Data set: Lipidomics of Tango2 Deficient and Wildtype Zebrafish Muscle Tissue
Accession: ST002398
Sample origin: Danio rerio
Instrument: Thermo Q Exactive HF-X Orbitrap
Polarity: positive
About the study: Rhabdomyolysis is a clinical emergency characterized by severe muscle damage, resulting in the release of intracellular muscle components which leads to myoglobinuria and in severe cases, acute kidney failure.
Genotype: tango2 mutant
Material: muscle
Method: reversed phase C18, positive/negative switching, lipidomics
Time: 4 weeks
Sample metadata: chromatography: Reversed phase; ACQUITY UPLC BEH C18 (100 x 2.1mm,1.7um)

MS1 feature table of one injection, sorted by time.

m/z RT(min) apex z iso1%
789.6857 12.37 2.3e7 1 50
772.2752 12.37 1.1e7 1 70
614.6082 12.37 8.8e6 1 42
630.5793 12.37 5.9e6 1 42
250.2533 12.37 3.9e6 - -
608.5986 12.37 3.1e6 - -
572.5775 12.37 2.8e6 1 41
361.2742 12.37 2.4e6 - -
225.0433 12.37 1.8e6 - -
281.0516 12.37 1.8e6 - -
299.0623 12.37 1.6e6 - -
811.6688 12.37 1.3e6 - -
341.1091 12.37 1.2e6 - -
673.6516 12.37 1.1e6 - -
310.3108 12.39 2.3e7 1 21
833.7124 12.39 9.1e6 1 50
596.5985 12.39 7.2e6 1 39
309.3268 12.39 6.3e6 1 24
615.5815 12.39 5.5e6 - -
648.6280 12.39 5.0e6 1 39
578.5880 12.39 4.5e6 1 36
599.6077 12.39 3.3e6 1 35
567.4422 12.39 3.0e6 - -
602.6083 12.39 2.4e6 - -
910.6931 12.39 1.8e6 - -
688.6206 12.39 1.5e6 - -
672.6481 12.39 1.5e6 - -
327.3374 12.39 1.4e6 - -
640.6252 12.41 9.7e6 1 49
622.6143 12.41 5.1e6 1 43
646.6342 12.41 3.8e6 - -
826.6330 12.41 2.1e6 1 51
741.7490 12.41 2.0e6 1 47
759.7590 12.41 1.9e6 - -
727.5677 12.41 1.6e6 - -
691.5881 12.44 1.9e7 1 44
856.6806 12.44 1.5e7 1 59
947.9135 12.44 1.0e7 1 65
823.6685 12.44 9.1e6 1 58
836.6622 12.44 6.7e6 1 53
796.6687 12.44 6.6e6 1 54
807.6938 12.44 5.5e6 1 56
713.5703 12.44 4.3e6 1 40
1025.9354 12.44 4.1e6 1 85
820.6888 12.44 2.8e6 1 52
634.6144 12.44 2.7e6 1 40
949.8689 12.44 2.6e6 1 91
678.6402 12.44 2.5e6 1 40
776.6545 12.44 2.1e6 - -
1069.0046 12.44 1.9e6 1 75
783.6763 12.44 1.8e6 - -
822.7209 12.44 1.6e6 - -
877.7287 12.44 9.9e5 - -
665.5990 12.46 1.8e7 1 49
384.3264 12.46 9.2e6 - -
1022.7588 12.46 6.2e6 1 65
989.8620 12.46 2.0e6 1 64
1054.9900 12.46 1.1e6 - -
661.5770 12.48 6.9e6 1 44
906.2609 12.48 4.9e6 1 86
624.6287 12.48 1.7e6 - -
218.8750 12.48 1.3e6 - -
743.7628 12.48 1.0e6 - -
865.6330 12.50 1.6e7 1 57
595.4731 12.50 1.4e7 1 39
579.5356 12.50 1.3e7 1 42
565.4261 12.50 8.0e6 1 37
881.6070 12.50 6.7e6 1 59
843.6511 12.50 5.7e6 - -
906.6954 12.50 2.8e6 1 57
916.7039 12.50 2.7e6 1 81
849.6562 12.50 2.4e6 - -
891.6487 12.53 1.9e7 1 54
593.4575 12.53 1.4e7 1 40
907.6228 12.53 8.2e6 1 64
689.7178 12.53 7.3e6 1 57
869.6657 12.53 7.1e6 - -
591.4417 12.53 3.9e6 1 42
942.7186 12.53 3.6e6 - -
367.3212 12.53 3.6e6 - -
647.4596 12.53 3.6e6 1 48
631.5656 12.53 3.1e6 1 47
875.6726 12.53 2.9e6 - -
741.7107 12.53 2.3e6 - -
706.7445 12.53 1.8e6 - -
758.6073 12.53 1.7e6 - -
830.7101 12.53 1.2e6 - -
645.5437 12.55 1.8e7 1 43
847.7288 12.55 7.9e6 1 58
439.3787 12.55 6.4e6 1 31
629.5710 12.55 6.3e6 - -
313.2740 12.55 4.8e6 1 20
603.5582 12.55 2.8e6 1 54
671.5599 12.55 2.4e6 1 49
893.6798 12.55 1.7e6 - -
661.5159 12.55 1.7e6 - -
1048.7751 12.57 2.1e7 1 69
341.3054 12.57 1.2e7 1 27
339.2897 12.57 9.4e6 1 20
387.2898 12.57 9.3e6 - -
640.5884 12.57 8.6e6 1 45
619.5282 12.57 8.3e6 1 45
780.6723 12.57 7.8e6 1 56
656.5839 12.57 7.3e6 1 55
610.6142 12.57 5.0e6 1 49
636.6297 12.57 3.7e6 1 55
592.6037 12.57 3.1e6 - -
677.5489 12.57 3.1e6 - -
661.5393 12.57 3.1e6 1 36
618.6191 12.57 3.1e6 - -
614.5728 12.57 2.6e6 - -
936.7092 12.57 2.1e6 1 65
805.6996 12.57 2.0e6 - -
798.6859 12.57 1.9e6 - -
467.4101 12.57 1.8e6 - -
616.6245 12.57 1.6e6 - -
995.9097 12.57 1.5e6 - -
411.3473 12.57 1.2e6 - -
635.5020 12.57 1.0e6 - -
894.6949 12.59 7.3e6 1 53
495.4412 12.59 2.0e6 - -
840.6491 12.59 2.0e6 - -
660.6487 12.59 1.5e6 - -
698.6664 12.62 2.2e7 1 47
896.7115 12.62 2.1e7 1 56
882.7009 12.62 1.7e7 1 60
680.6561 12.62 1.1e7 1 67
860.7203 12.62 9.0e6 1 63
874.6934 12.62 6.5e6 1 64
866.6607 12.62 5.7e6 1 58
369.3369 12.62 1.4e6 - -
921.7580 12.62 1.4e6 - -
948.7776 12.62 1.3e6 - -
866.7284 12.64 8.1e6 1 66
1074.7897 12.64 2.9e6 1 65
910.7515 12.64 1.4e6 1 56
337.2741 12.64 1.1e6 - -
803.7018 12.66 1.1e7 1 51
922.7215 12.66 3.4e6 1 67
662.6460 12.66 2.3e6 - -
697.6601 12.66 1.4e6 - -
784.6440 12.66 1.2e6 - -
932.7121 12.68 2.9e6 1 60
947.7754 12.68 1.8e6 - -
593.5515 12.68 1.4e6 - -
837.6817 12.71 2.2e7 1 41
810.6860 12.71 1.7e7 1 56
850.6754 12.71 1.4e7 1 69
648.6289 12.71 1.3e7 1 46
670.6107 12.71 1.3e7 1 49
834.7018 12.71 6.1e6 1 63
917.6648 12.71 6.0e6 1 64
612.6086 12.71 6.0e6 1 42
692.6564 12.71 4.1e6 1 31
946.7274 12.71 3.5e6 - -
828.6941 12.71 3.4e6 1 51
933.6400 12.71 3.2e6 1 64
848.6791 12.71 2.3e6 1 67
892.6744 12.71 1.7e6 - -
732.6484 12.71 1.3e6 - -
633.6291 12.71 1.3e6 - -
600.6097 12.71 1.1e6 - -
867.6487 12.73 1.7e7 1 58
567.4416 12.73 1.2e7 1 38
821.7092 12.73 8.6e6 1 53
883.6224 12.73 7.2e6 1 62
771.7957 12.73 2.5e6 1 53
918.7202 12.73 2.4e6 1 76
799.7900 12.73 2.3e6 1 56
797.6921 12.73 2.3e6 - -
687.6306 12.73 1.8e6 - -
847.6742 12.73 1.7e6 - -
218.8729 12.73 1.5e6 - -
1042.9352 12.73 1.2e6 - -
617.4570 12.73 1.0e6 - -
264.2689 12.75 1.1e7 1 18
962.7247 12.75 4.7e6 1 81
802.6329 12.75 2.7e6 1 61
769.7801 12.75 1.8e6 1 58
841.7972 12.75 1.4e6 - -
628.6227 12.77 2.2e7 1 47
644.5962 12.77 1.4e7 1 46
920.7115 12.77 9.5e6 1 52
908.7926 12.77 8.4e6 1 55
622.6142 12.77 8.0e6 1 42
586.5930 12.77 6.8e6 1 37
948.7387 12.77 3.7e6 1 60
661.6142 12.77 2.6e6 1 49
820.7077 12.77 2.2e6 - -
617.5144 12.77 1.4e6 - -
844.7262 12.77 1.2e6 - -
846.2939 12.80 1.1e7 1 86
682.6001 12.80 2.0e6 - -
383.3161 12.80 2.0e6 - -
225.0432 12.80 1.7e6 - -
879.7447 12.80 1.3e6 - -
684.6509 12.82 2.8e6 1 41
855.7341 12.82 1.9e6 1 52
936.7709 12.82 1.3e6 - -
794.6880 12.84 2.0e7 1 48
